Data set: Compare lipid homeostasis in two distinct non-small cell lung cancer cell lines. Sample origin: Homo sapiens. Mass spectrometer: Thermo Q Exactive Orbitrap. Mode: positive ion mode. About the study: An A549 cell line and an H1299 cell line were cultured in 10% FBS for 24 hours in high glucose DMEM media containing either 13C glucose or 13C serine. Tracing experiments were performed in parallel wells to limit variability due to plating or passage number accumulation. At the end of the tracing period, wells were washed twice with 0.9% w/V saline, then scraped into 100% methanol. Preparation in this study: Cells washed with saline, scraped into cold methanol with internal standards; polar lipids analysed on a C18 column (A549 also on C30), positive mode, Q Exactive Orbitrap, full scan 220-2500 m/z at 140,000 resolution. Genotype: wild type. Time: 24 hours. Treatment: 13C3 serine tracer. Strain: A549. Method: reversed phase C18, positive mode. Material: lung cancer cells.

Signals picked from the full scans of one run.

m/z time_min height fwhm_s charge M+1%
865.643 9.96 6.8e5 6 1 41
571.396 9.96 6.4e5 6 1 42
862.625 9.96 5.7e5 9 1 57
1153.721 9.96 5.6e5 10 1 73
1175.704 9.96 4.5e5 6 1 72
579.349 9.96 3.9e5 6 2 59
841.499 9.96 2.8e5 9 - -
1200.703 9.96 2.7e5 6 1 56
1197.685 9.96 2.1e5 5 - -
1138.725 9.96 1.9e5 7 - -
312.326 9.98 1.2e6 5 1 21
1178.721 9.98 6.3e5 5 1 59
580.858 9.98 5.4e5 6 2 61
334.308 9.98 2.7e5 6 - -
771.527 9.98 2.3e5 7 - -
847.631 9.98 2.3e5 6 1 50
600.854 9.98 1.9e5 5 2 89
523.528 9.98 1.9e5 6 1 50
437.435 9.99 4.9e5 7 1 34
606.449 10.01 3.0e5 8 1 37
449.360 10.02 9.9e5 6 1 30
427.378 10.02 3.2e5 7 1 27
361.273 10.02 2.3e5 10 - -
409.367 10.02 2.0e5 8 - -
522.472 10.04 1.8e6 8 1 31
776.232 10.04 1.2e6 5 1 67
523.299 10.04 4.5e5 9 1 51
545.281 10.04 2.3e5 9 1 55
447.404 10.05 9.7e5 7 1 29
464.430 10.05 7.3e5 6 1 30
647.512 10.05 6.6e5 6 1 36
505.446 10.05 5.8e5 9 1 33
527.428 10.05 2.5e5 7 - -
697.458 10.05 2.4e5 5 - -
669.493 10.05 1.9e5 6 1 36
469.386 10.06 2.0e5 7 - -
268.998 10.08 7.3e5 150 - -
473.290 10.09 2.4e6 6 1 34
495.271 10.09 1.7e6 6 1 39
455.279 10.09 1.5e6 5 1 33
478.367 10.09 4.3e5 6 1 38
1358.815 10.09 4.1e5 6 1 75
490.316 10.09 3.9e5 5 1 35
441.263 10.09 3.6e5 6 1 30
1380.799 10.09 2.9e5 7 1 96
459.274 10.09 2.7e5 6 - -
675.675 10.11 2.7e6 4 1 53
483.309 10.11 4.9e5 4 - -
442.326 10.11 4.6e5 6 1 41
501.321 10.11 4.1e5 6 1 34
679.910 10.11 3.6e5 6 2 83
701.892 10.11 3.4e5 5 2 78
409.328 10.11 2.8e5 8 - -
712.883 10.11 2.7e5 5 2 81
690.902 10.11 2.6e5 5 2 72
429.372 10.11 2.5e5 6 - -
268.263 10.11 2.3e5 6 - -
303.304 10.12 1.1e6 5 1 26
376.297 10.12 6.8e5 6 1 37
748.549 10.12 4.0e5 23 - -
282.278 10.12 3.0e5 7 - -
814.558 10.12 2.2e5 12 1 67
367.335 10.14 2.0e6 6 1 31
420.383 10.14 2.2e5 5 - -
784.509 10.15 1.2e6 6 1 46
621.310 10.15 8.4e5 6 1 39
384.325 10.15 5.6e5 8 1 30
402.372 10.15 4.5e5 5 - -
643.292 10.15 2.5e5 6 1 42
368.424 10.17 1.3e6 22 1 29
313.273 10.17 9.5e5 7 1 19
817.499 10.17 6.5e5 6 1 52
650.475 10.17 5.5e5 6 1 36
839.480 10.17 3.3e5 6 - -
795.515 10.17 3.1e5 5 1 41
750.563 10.17 2.7e5 12 - -
812.543 10.17 2.4e5 14 1 59
601.522 10.17 2.0e5 100 - -
357.318 10.18 6.7e5 139 - -
433.298 10.18 6.0e5 37 1 30
901.542 10.18 3.3e5 6 1 51
451.339 10.18 1.8e5 12 - -
403.377 10.19 6.5e5 6 1 30
420.404 10.19 3.8e5 6 1 29
606.169 10.21 2.6e6 5 1 25
580.514 10.21 1.4e6 9 1 37
672.198 10.21 1.4e6 5 1 25
568.213 10.21 4.6e5 5 1 23
425.359 10.21 3.4e5 5 - -
597.487 10.21 3.3e5 11 1 43
363.288 10.21 2.0e5 20 - -
387.289 10.22 1.5e6 7 1 29
891.514 10.22 1.5e6 6 1 58
869.532 10.22 9.4e5 6 1 52
886.559 10.22 7.7e5 6 1 61
913.496 10.22 7.1e5 6 1 60
851.521 10.22 3.0e5 10 1 51
720.481 10.22 2.0e5 5 - -
971.456 10.22 1.9e5 3 1 55
1010.275 10.24 2.0e5 4 - -
673.527 10.25 2.1e6 6 1 37
695.509 10.25 6.2e5 6 1 39
1170.756 10.25 2.8e5 8 1 62
587.866 10.25 2.3e5 7 - -
879.659 10.25 2.3e5 6 1 50
1192.737 10.25 2.2e5 6 1 53
463.376 10.30 5.1e5 8 1 30
821.533 10.31 1.5e6 6 1 48
865.497 10.31 1.3e6 6 1 54
746.516 10.31 1.1e6 13 1 43
838.560 10.31 1.0e6 5 1 48
724.536 10.31 8.8e5 14 1 50
803.523 10.31 4.9e5 10 1 60
609.276 10.31 4.6e5 5 1 22
923.456 10.31 3.3e5 6 1 57
573.489 10.31 3.1e5 16 1 32
776.580 10.34 2.3e6 7 1 45
399.346 10.34 1.3e6 17 1 26
421.329 10.34 9.1e5 17 1 31
550.491 10.34 7.0e5 11 1 22
831.499 10.34 5.4e5 10 1 44
381.334 10.34 4.3e5 6 1 25
359.352 10.34 3.8e5 6 - -
780.516 10.34 2.5e5 22 1 55
853.482 10.34 2.2e5 9 1 48
366.108 10.35 1.4e6 363 - -
566.454 10.35 1.1e6 6 1 39
798.563 10.35 9.6e5 13 1 49
638.556 10.37 7.7e5 9 1 43
522.392 10.37 4.1e5 7 1 39
588.436 10.37 3.5e5 6 1 28
293.174 10.37 2.8e5 21 - -
765.513 10.37 1.9e5 7 - -
893.530 10.38 3.8e5 8 1 61
760.556 10.38 3.6e5 8 1 38
389.305 10.38 3.5e5 7 1 31
871.548 10.38 2.4e5 6 1 49
611.503 10.38 2.3e5 8 - -
756.517 10.38 2.0e5 15 1 54
888.575 10.38 2.0e5 6 1 59
915.512 10.38 2.0e5 5 - -
549.488 10.40 1.7e6 11 - -
698.473 10.40 2.1e5 10 - -
734.532 10.40 1.9e5 6 1 49
774.564 10.41 1.9e6 10 1 47
661.528 10.41 9.4e5 6 1 43
676.491 10.41 6.9e5 16 1 41
719.570 10.41 5.9e5 7 1 50
388.355 10.41 5.4e5 6 1 30
683.509 10.41 2.9e5 6 - -
1111.648 10.41 2.8e5 7 1 63
741.552 10.41 2.3e5 6 - -
1067.685 10.43 2.0e6 7 1 59
1089.666 10.43 5.5e5 7 1 69
797.552 10.44 2.5e5 21 - -
762.503 10.44 2.1e5 15 - -
367.110 10.46 3.2e5 329 - -
691.538 10.46 3.0e5 5 1 39
457.271 10.46 2.5e5 18 - -
275.164 10.46 2.4e5 22 - -
879.497 10.47 7.0e5 10 1 45
869.529 10.47 3.3e5 8 1 47
714.901 10.47 2.7e5 5 2 84
692.919 10.47 2.5e5 5 2 93
615.496 10.47 1.9e5 7 - -
725.892 10.47 1.9e5 4 - -
786.572 10.48 6.0e5 7 1 46
791.527 10.48 3.2e5 5 - -
694.903 10.48 2.1e5 5 2 84
683.913 10.48 2.1e5 4 - -
663.496 10.48 1.9e5 6 - -
623.503 10.50 2.7e6 6 1 45
927.497 10.50 4.8e5 6 1 51
900.559 10.50 4.0e5 5 1 40
1406.814 10.50 2.2e5 5 1 81
1384.831 10.50 2.1e5 4 - -
857.515 10.51 1.9e6 10 1 47
905.514 10.51 1.4e6 7 1 48
712.532 10.51 6.8e5 6 1 48
835.533 10.51 5.3e5 10 1 54
425.338 10.51 5.3e5 6 1 43
441.441 10.51 4.6e5 8 1 25
664.492 10.51 3.3e5 6 1 36
690.551 10.51 2.8e5 5 - -
760.489 10.51 2.8e5 7 1 49
528.498 10.51 2.6e5 5 1 40
699.543 10.51 2.2e5 15 1 49
1184.771 10.53 2.3e6 6 1 66
1206.753 10.53 2.1e6 6 1 68
594.874 10.53 1.9e6 6 2 67
274.092 10.53 1.1e6 6 1 12
551.558 10.53 1.0e6 6 1 33
875.664 10.53 9.7e5 6 1 63
772.547 10.53 8.4e5 7 1 47
731.622 10.53 7.4e5 6 1 49
614.870 10.53 7.2e5 6 2 62
603.879 10.53 7.0e5 6 2 69
713.611 10.53 6.7e5 6 1 47
1228.734 10.53 6.1e5 6 1 67
961.456 10.53 5.7e5 6 1 48
1166.760 10.53 5.3e5 6 1 65
421.284 10.53 5.2e5 5 1 36
292.102 10.53 5.0e5 8 - -
696.598 10.53 4.1e5 9 1 42
569.569 10.53 3.6e5 5 - -
739.510 10.53 3.5e5 6 1 43
897.484 10.53 3.1e5 5 1 60
863.620 10.53 2.9e5 5 - -
1055.124 10.53 2.2e5 3 2 118
1066.617 10.53 2.1e5 4 - -
1023.448 10.53 2.0e5 4 - -
841.638 10.53 1.9e5 5 - -
750.564 10.54 1.8e6 6 1 48
876.560 10.54 1.4e6 6 1 50
313.273 10.54 6.8e5 9 1 18
639.495 10.54 6.6e5 7 1 46
771.512 10.54 2.9e5 5 - -
823.569 10.54 2.2e5 12 - -
800.579 10.56 1.1e6 30 1 50
768.707 10.56 2.4e5 51 1 55
737.506 10.57 8.6e5 23 - -
599.255 10.57 7.8e5 5 1 27
852.559 10.57 5.3e5 6 1 36
604.211 10.57 4.0e5 3 - -
439.354 10.57 2.7e5 5 - -
769.497 10.57 2.2e5 7 - -
850.251 10.59 1.2e6 5 - -
851.251 10.59 1.0e6 5 1 73
636.495 10.59 6.1e5 6 1 36
587.503 10.59 3.6e5 6 1 48
926.575 10.60 5.0e5 6 1 48
423.322 10.60 2.6e5 8 - -
840.574 10.60 2.5e5 13 - -
649.518 10.62 2.6e6 7 1 49
687.542 10.62 9.3e5 8 1 39
563.503 10.62 5.8e5 11 - -
953.512 10.62 4.3e5 6 1 53
758.532 10.62 3.2e5 29 1 46
445.367 10.62 3.0e5 7 - -
764.518 10.62 2.9e5 5 - -
485.360 10.62 1.9e5 7 - -
717.551 10.63 1.8e6 6 1 47
1014.489 10.63 4.3e5 7 1 53
709.524 10.63 2.7e5 8 - -
1027.479 10.63 2.1e5 7 - -
623.312 10.64 2.5e6 5 1 29
716.566 10.64 1.2e6 6 - -
628.267 10.64 9.3e5 5 1 22
987.471 10.64 9.1e5 7 1 57
554.513 10.64 9.0e5 6 1 37
665.511 10.64 8.2e5 9 1 53
923.499 10.64 7.2e5 6 1 52
433.330 10.64 4.9e5 16 1 28
581.308 10.64 3.3e5 6 - -
455.312 10.64 3.2e5 17 - -
371.294 10.64 3.1e5 7 - -
930.014 10.64 3.0e5 4 - -
1045.429 10.64 2.8e5 9 1 73
1049.463 10.64 2.3e5 10 - -
696.672 10.64 2.1e5 5 - -
603.294 10.64 1.9e5 10 - -
1072.447 10.64 1.9e5 6 1 52
945.486 10.64 1.9e5 5 - -
339.289 10.66 2.6e6 8 1 25
639.581 10.66 2.2e6 6 1 42
488.394 10.66 2.1e6 5 1 30
716.640 10.66 1.8e6 7 1 48
327.252 10.66 1.0e6 5 1 22
608.464 10.66 9.3e5 6 1 41
493.349 10.66 7.6e5 6 1 29
797.527 10.66 7.5e5 6 1 40
630.446 10.66 3.7e5 5 - -
722.534 10.66 2.8e5 5 - -
715.645 10.66 2.7e5 5 - -
721.584 10.66 2.3e5 7 - -
819.511 10.66 1.9e5 8 - -
958.492 10.66 1.9e5 4 2 126
681.485 10.66 1.8e5 10 - -
786.526 10.67 1.2e6 6 1 67
804.611 10.67 4.6e5 6 1 60
564.506 10.67 2.7e5 10 - -
735.500 10.67 2.1e5 20 - -
654.449 10.67 1.8e5 4 - -
730.681 10.67 1.8e5 4 - -
570.547 10.69 2.4e6 6 1 40
750.563 10.69 1.5e6 5 1 46
845.529 10.69 7.3e5 11 1 59
907.687 10.69 4.0e5 5 - -
647.422 10.69 3.4e5 7 1 48
566.418 10.69 2.6e5 5 - -
867.509 10.69 2.1e5 11 - -
889.679 10.69 1.8e5 4 - -
801.551 10.70 7.7e5 5 1 68
413.362 10.70 6.6e5 15 1 25
385.273 10.70 6.1e5 10 1 31
435.344 10.70 5.6e5 14 1 28
425.338 10.70 4.4e5 7 1 39
665.569 10.70 3.7e5 62 - -
1198.786 10.70 3.6e5 5 1 62
1220.767 10.70 3.0e5 5 - -
601.881 10.70 2.7e5 5 2 76
823.545 10.70 2.5e5 12 - -
576.361 10.70 2.4e5 43 - -
219.174 10.70 2.2e5 4 - -
498.384 10.72 1.2e6 82 - -
871.531 10.72 4.1e5 10 1 52
437.360 10.72 3.0e5 13 - -
383.351 10.72 2.4e5 10 - -
843.574 10.72 2.2e5 3 - -
499.379 10.72 2.0e5 54 - -
367.335 10.73 3.3e5 11 - -
878.575 10.73 2.9e5 9 - -
686.181 10.73 2.1e5 6 1 70
842.591 10.73 1.9e5 6 - -
723.500 10.73 1.9e5 3 - -
734.531 10.73 1.9e5 5 - -
551.503 10.75 1.4e6 6 1 41
589.518 10.75 1.4e6 11 1 43
634.480 10.75 9.6e5 7 1 43
690.506 10.75 8.4e5 15 1 41
833.513 10.75 3.9e5 6 1 69
656.462 10.75 3.8e5 6 - -
759.488 10.75 3.1e5 23 - -
809.505 10.75 2.2e5 8 - -
439.354 10.75 2.0e5 7 - -
813.441 10.75 1.9e5 3 - -
755.483 10.76 1.1e6 5 1 44
779.528 10.76 7.6e5 6 - -
796.547 10.76 6.9e5 8 - -
713.497 10.76 3.9e5 5 1 64
637.518 10.76 3.7e5 6 - -
712.489 10.76 2.3e5 14 - -
762.565 10.76 2.2e5 8 - -
935.551 10.76 2.1e5 3 - -
904.895 10.77 1.9e5 23 - -
895.530 10.79 2.0e6 6 1 59
873.548 10.79 1.1e6 6 1 57
362.339 10.79 6.5e5 5 - -
917.512 10.79 6.4e5 6 1 46
477.390 10.79 4.9e5 6 - -
790.561 10.79 4.4e5 6 1 49
589.374 10.79 2.8e5 46 - -
455.409 10.79 2.3e5 7 - -
340.357 10.80 2.7e6 5 1 27
511.397 10.80 6.2e5 63 - -
890.574 10.80 4.3e5 6 1 53
479.370 10.80 3.9e5 10 - -
585.523 10.82 9.0e5 6 1 45
439.377 10.82 5.3e5 8 1 30
867.537 10.82 3.6e5 5 - -
1237.814 10.82 3.3e5 4 1 76
846.561 10.82 3.0e5 22 - -
969.505 10.82 2.7e5 3 2 96
344.984 10.82 2.6e5 169 - -
641.478 10.82 2.4e5 55 - -
531.547 10.83 2.2e6 5 1 36
780.538 10.83 2.1e6 7 1 45
935.593 10.83 2.0e6 6 1 52
758.447 10.83 1.2e6 6 1 40
914.700 10.83 1.1e6 4 1 47
724.488 10.83 8.6e5 6 1 43
1555.134 10.83 6.3e5 4 - -
1732.280 10.83 5.8e5 3 - -
962.611 10.83 5.1e5 6 1 58
845.555 10.83 3.4e5 7 - -
997.585 10.83 3.3e5 5 - -
959.637 10.83 2.8e5 4 - -
761.514 10.83 2.7e5 21 - -
971.520 10.83 2.6e5 13 2 108
672.541 10.83 2.2e5 4 - -
1042.604 10.83 1.9e5 3 - -
893.608 10.85 1.6e6 5 1 42
663.639 10.85 1.4e6 9 1 46
705.590 10.85 1.4e6 8 1 45
782.493 10.85 1.2e6 9 1 56
836.635 10.85 9.5e5 5 - -
271.312 10.85 7.5e5 6 - -
512.530 10.85 6.9e5 5 - -
716.462 10.85 6.8e5 4 1 33
662.511 10.85 5.9e5 11 - -
785.466 10.85 5.8e5 7 1 34
802.519 10.85 4.5e5 7 - -
292.102 10.85 4.5e5 7 - -
693.599 10.85 4.2e5 4 - -
495.525 10.85 4.2e5 5 - -
784.542 10.85 4.0e5 7 - -
820.547 10.85 2.9e5 16 - -
993.552 10.85 2.8e5 5 1 65
939.470 10.85 2.8e5 5 - -
875.498 10.85 2.5e5 9 - -
755.555 10.85 2.4e5 12 1 77
804.515 10.85 2.3e5 9 - -
775.507 10.85 2.1e5 4 - -
786.505 10.85 1.9e5 10 - -
837.549 10.86 1.8e6 9 1 59
752.522 10.86 1.8e6 7 1 45
905.511 10.86 1.0e6 5 1 49
1263.830 10.86 8.7e5 7 1 81
665.597 10.86 7.9e5 12 1 54
479.481 10.86 6.6e5 8 1 41
